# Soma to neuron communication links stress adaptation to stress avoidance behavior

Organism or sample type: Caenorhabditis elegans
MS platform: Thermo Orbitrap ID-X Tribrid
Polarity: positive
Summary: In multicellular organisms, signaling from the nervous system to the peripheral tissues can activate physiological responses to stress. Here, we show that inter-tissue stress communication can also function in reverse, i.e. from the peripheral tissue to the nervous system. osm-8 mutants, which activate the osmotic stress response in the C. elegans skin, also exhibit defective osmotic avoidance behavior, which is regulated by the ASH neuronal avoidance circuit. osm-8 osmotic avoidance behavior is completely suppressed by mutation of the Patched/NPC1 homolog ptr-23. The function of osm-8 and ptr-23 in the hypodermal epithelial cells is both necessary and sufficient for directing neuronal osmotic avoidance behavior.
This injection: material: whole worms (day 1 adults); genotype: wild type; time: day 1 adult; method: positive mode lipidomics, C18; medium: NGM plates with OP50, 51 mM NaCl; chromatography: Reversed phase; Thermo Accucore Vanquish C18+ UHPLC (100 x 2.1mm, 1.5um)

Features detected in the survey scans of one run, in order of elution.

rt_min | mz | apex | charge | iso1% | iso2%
17.91 | 772.645 | 5.7e5 | 1 | 74 | -
17.91 | 810.681 | 4.5e5 | 1 | 61 | -
17.91 | 850.674 | 4.3e5 | 1 | 56 | -
17.91 | 648.593 | 4.2e5 | - | - | -
17.91 | 685.537 | 2.2e5 | - | - | -
17.91 | 810.598 | 2.2e5 | - | - | -
17.91 | 874.753 | 2.0e5 | - | - | -
17.91 | 784.645 | 1.9e5 | 1 | 76 | -
17.94 | 756.614 | 4.5e5 | - | - | -
17.96 | 436.342 | 2.2e6 | 1 | 27 | 4
17.96 | 844.679 | 2.1e6 | 1 | 53 | 15
17.96 | 818.663 | 7.9e5 | 1 | 56 | -
17.96 | 867.692 | 6.4e5 | 1 | 54 | 19
17.96 | 814.632 | 6.4e5 | 1 | 44 | -
17.96 | 302.196 | 3.1e5 | - | - | -
17.96 | 434.275 | 2.7e5 | - | - | -
17.99 | 362.217 | 8.4e5 | 1 | 17 | -
17.99 | 318.191 | 7.1e5 | 1 | 15 | -
17.99 | 678.603 | 6.6e5 | 1 | 47 | -
17.99 | 364.233 | 5.8e5 | 1 | 20 | -
17.99 | 406.243 | 5.7e5 | - | - | -
17.99 | 346.222 | 5.6e5 | 1 | 22 | -
17.99 | 420.259 | 5.3e5 | - | - | -
17.99 | 350.217 | 5.0e5 | 1 | 17 | -
17.99 | 404.264 | 4.8e5 | - | - | -
17.99 | 408.259 | 4.8e5 | - | - | -
17.99 | 390.249 | 4.5e5 | 1 | 25 | -
17.99 | 334.222 | 4.0e5 | 1 | 18 | -
17.99 | 352.233 | 3.7e5 | - | - | -
17.99 | 306.191 | 3.6e5 | - | - | -
17.99 | 392.228 | 3.4e5 | - | - | -
17.99 | 464.285 | 3.3e5 | - | - | -
17.99 | 593.598 | 3.2e5 | - | - | -
17.99 | 332.207 | 3.1e5 | - | - | -
17.99 | 436.254 | 3.0e5 | - | - | -
17.99 | 348.238 | 3.0e5 | - | - | -
17.99 | 418.243 | 2.8e5 | - | - | -
17.99 | 320.207 | 2.6e5 | - | - | -
17.99 | 402.248 | 2.6e5 | - | - | -
17.99 | 294.191 | 2.3e5 | - | - | -
17.99 | 344.207 | 2.2e5 | - | - | -
17.99 | 304.175 | 2.2e5 | - | - | -
17.99 | 404.228 | 2.1e5 | - | - | -
17.99 | 290.196 | 2.1e5 | - | - | -
17.99 | 288.181 | 2.1e5 | - | - | -
17.99 | 300.180 | 2.0e5 | - | - | -
17.99 | 432.259 | 2.0e5 | - | - | -
17.99 | 330.191 | 1.9e5 | - | - | -
17.99 | 336.238 | 1.9e5 | - | - | -
18.01 | 860.718 | 2.5e6 | 1 | 55 | 18
18.01 | 882.698 | 4.0e5 | - | - | -
18.01 | 776.616 | 2.7e5 | 1 | 45 | -
18.01 | 832.645 | 2.6e5 | - | - | -
18.01 | 316.212 | 2.3e5 | - | - | -
18.04 | 702.603 | 4.9e5 | - | - | -
18.04 | 636.593 | 4.1e5 | - | - | -
18.04 | 619.566 | 3.8e5 | - | - | -
18.06 | 877.736 | 8.9e5 | 1 | 53 | 21
18.06 | 786.639 | 4.0e5 | 1 | 66 | -
18.06 | 820.644 | 1.9e5 | - | - | -
18.09 | 674.605 | 1.8e6 | 1 | 45 | -
18.09 | 734.629 | 1.6e6 | 1 | 54 | -
18.09 | 622.613 | 1.2e6 | 1 | 47 | -
18.09 | 666.603 | 8.3e5 | 1 | 39 | -
18.09 | 697.682 | 7.3e5 | 1 | 53 | -
18.09 | 711.553 | 4.5e5 | - | - | -
18.11 | 744.612 | 6.0e5 | - | - | -
18.11 | 568.566 | 4.3e5 | 1 | 37 | -
18.14 | 756.613 | 2.1e6 | 1 | 56 | -
18.14 | 770.608 | 7.3e5 | 1 | 57 | -
18.14 | 828.650 | 6.3e5 | 1 | 64 | -
18.14 | 784.644 | 5.5e5 | - | - | -
18.17 | 727.566 | 1.5e6 | 1 | 56 | -
18.17 | 749.547 | 1.3e6 | 1 | 61 | -
18.17 | 785.619 | 9.4e5 | 1 | 46 | -
18.17 | 697.718 | 8.0e5 | 1 | 52 | -
18.17 | 632.595 | 6.9e5 | 1 | 50 | -
18.17 | 645.543 | 6.0e5 | 1 | 49 | -
18.17 | 551.576 | 5.8e5 | 1 | 38 | -
18.17 | 668.619 | 4.6e5 | 1 | 44 | -
18.17 | 711.733 | 4.1e5 | - | - | -
18.17 | 568.603 | 4.1e5 | - | - | -
18.17 | 655.671 | 3.9e5 | - | - | -
18.17 | 814.671 | 3.8e5 | 1 | 58 | -
18.19 | 600.556 | 2.5e6 | - | - | -
18.19 | 684.650 | 2.1e6 | - | - | -
18.19 | 770.686 | 1.3e6 | 1 | 42 | -
18.19 | 842.707 | 1.2e6 | - | - | -
18.19 | 673.538 | 5.3e5 | - | - | -
18.19 | 824.614 | 3.6e5 | - | - | -
18.19 | 678.639 | 3.1e5 | - | - | -
18.22 | 694.597 | 2.1e6 | 1 | 48 | -
18.22 | 680.582 | 1.0e6 | - | - | -
18.22 | 738.660 | 7.6e5 | - | - | -
18.22 | 640.623 | 6.9e5 | 1 | 38 | -
18.22 | 380.228 | 3.9e5 | - | - | -
18.22 | 752.676 | 3.7e5 | - | - | -
18.22 | 708.614 | 3.5e5 | 1 | 63 | -
18.22 | 723.632 | 3.2e5 | - | - | -
18.22 | 422.275 | 2.6e5 | - | - | -
18.22 | 870.694 | 2.4e5 | - | - | -
18.22 | 605.549 | 2.4e5 | - | - | -
18.22 | 466.301 | 2.1e5 | - | - | -
18.24 | 770.628 | 3.0e5 | 1 | 62 | -
18.24 | 378.249 | 3.0e5 | - | - | -
18.27 | 753.744 | 2.5e6 | 1 | 62 | -
18.27 | 859.725 | 2.0e6 | 1 | 59 | 26
18.27 | 709.718 | 1.6e6 | 1 | 46 | -
18.27 | 725.712 | 6.7e5 | - | - | -
18.27 | 817.715 | 6.3e5 | 1 | 77 | -
18.27 | 723.733 | 5.9e5 | - | - | -
18.27 | 1326.222 | 5.6e5 | 1 | 80 | 42
18.27 | 714.624 | 4.4e5 | 1 | 48 | -
18.27 | 832.678 | 4.0e5 | 1 | 44 | -
18.27 | 616.601 | 3.2e5 | - | - | -
18.27 | 274.274 | 2.3e5 | - | - | -
18.27 | 482.296 | 2.0e5 | - | - | -
18.29 | 710.677 | 2.2e6 | 1 | 48 | -
18.29 | 604.602 | 1.9e6 | 1 | 41 | -
18.29 | 680.666 | 7.4e5 | - | - | -
18.29 | 1275.233 | 5.9e5 | - | - | -
18.29 | 667.670 | 4.7e5 | - | - | -
18.29 | 723.697 | 3.9e5 | - | - | -
18.29 | 644.594 | 2.9e5 | - | - | -
18.32 | 725.665 | 2.4e6 | 1 | 51 | -
18.32 | 742.692 | 1.3e6 | 1 | 56 | -
18.32 | 732.613 | 8.2e5 | 1 | 55 | -
18.32 | 809.483 | 6.8e5 | 1 | 57 | -
18.32 | 783.718 | 5.9e5 | 1 | 57 | -
18.32 | 812.770 | 5.8e5 | 1 | 63 | -
18.32 | 760.644 | 3.9e5 | - | - | -
18.32 | 846.660 | 3.3e5 | 1 | 58 | -
18.32 | 747.648 | 3.2e5 | - | - | -
18.34 | 810.754 | 9.4e5 | 1 | 49 | -
18.34 | 781.702 | 7.7e5 | - | - | -
18.34 | 796.644 | 5.6e5 | 1 | 54 | -
18.34 | 697.597 | 2.8e5 | - | - | -
18.37 | 607.566 | 1.7e6 | - | - | -
18.37 | 624.592 | 1.5e6 | 1 | 42 | -
18.37 | 790.691 | 7.9e5 | 1 | 56 | -
18.37 | 725.569 | 6.7e5 | 1 | 51 | -
18.37 | 761.640 | 6.3e5 | 1 | 40 | -
18.37 | 920.709 | 4.5e5 | 1 | 58 | -
18.37 | 706.632 | 4.5e5 | - | - | -
18.37 | 729.707 | 3.0e5 | - | - | -
18.37 | 629.547 | 3.0e5 | - | - | -
18.37 | 864.689 | 2.7e5 | - | - | -
18.37 | 337.273 | 2.4e5 | - | - | -
18.39 | 829.715 | 2.1e6 | 1 | 58 | 18
18.42 | 828.647 | 6.4e5 | 1 | 49 | -
18.45 | 874.732 | 9.8e5 | - | - | -
18.45 | 744.613 | 7.9e5 | - | - | -
18.45 | 772.645 | 4.2e5 | - | - | -
18.45 | 794.608 | 1.9e5 | 1 | 60 | -
18.47 | 710.629 | 2.0e6 | 1 | 49 | -
18.47 | 687.553 | 4.5e5 | - | - | -
18.47 | 752.676 | 4.1e5 | - | - | -
18.47 | 890.744 | 2.5e5 | - | - | -
18.47 | 790.632 | 2.0e5 | - | - | -
18.50 | 666.603 | 7.4e5 | - | - | -
18.50 | 656.582 | 7.2e5 | 1 | 51 | -
18.50 | 567.571 | 4.7e5 | - | - | -
18.52 | 624.592 | 7.3e5 | - | - | -
18.55 | 684.629 | 1.3e6 | 1 | 37 | -
18.55 | 891.751 | 6.5e5 | 1 | 66 | -
18.55 | 712.660 | 4.3e5 | - | - | -
18.55 | 360.238 | 3.1e5 | - | - | -
18.57 | 720.613 | 2.3e6 | 1 | 50 | -
18.57 | 746.629 | 1.8e6 | 1 | 54 | -
18.57 | 764.676 | 1.7e6 | 1 | 52 | 15
18.57 | 699.553 | 1.2e6 | 1 | 50 | -
18.57 | 812.655 | 9.4e5 | 1 | 59 | -
18.57 | 688.621 | 8.8e5 | - | - | -
18.57 | 758.629 | 8.4e5 | 1 | 45 | -
18.57 | 723.733 | 6.7e5 | - | - | -
18.57 | 711.697 | 6.4e5 | - | - | -
18.57 | 774.660 | 4.9e5 | 1 | 60 | -
18.57 | 878.663 | 4.7e5 | 1 | 61 | -
18.57 | 840.686 | 3.8e5 | 1 | 71 | -
18.57 | 750.661 | 3.0e5 | - | - | -
18.57 | 910.691 | 2.7e5 | 1 | 54 | -
18.57 | 786.661 | 2.3e5 | 1 | 61 | -
18.60 | 756.671 | 1.3e6 | 1 | 50 | -
18.60 | 735.624 | 5.7e5 | - | - | -
18.60 | 650.608 | 4.5e5 | 1 | 46 | -
18.60 | 858.694 | 3.7e5 | 1 | 64 | -
18.60 | 633.582 | 2.9e5 | - | - | -
18.60 | 672.629 | 2.6e5 | - | - | -
18.60 | 827.752 | 2.2e5 | - | - | -
18.62 | 698.665 | 1.5e6 | 1 | 50 | -
18.62 | 784.702 | 1.1e6 | 1 | 54 | -
18.62 | 856.723 | 8.9e5 | - | - | -
18.62 | 878.744 | 4.3e5 | 1 | 68 | 25
18.62 | 916.759 | 4.1e5 | 1 | 53 | -
18.62 | 797.697 | 2.7e5 | - | - | -
18.62 | 654.603 | 2.6e5 | - | - | -
18.65 | 710.629 | 1.1e6 | 1 | 58 | -
18.65 | 934.724 | 3.0e5 | 1 | 80 | -
18.67 | 654.639 | 1.7e6 | 1 | 43 | -
18.67 | 843.731 | 8.9e5 | 1 | 52 | 14
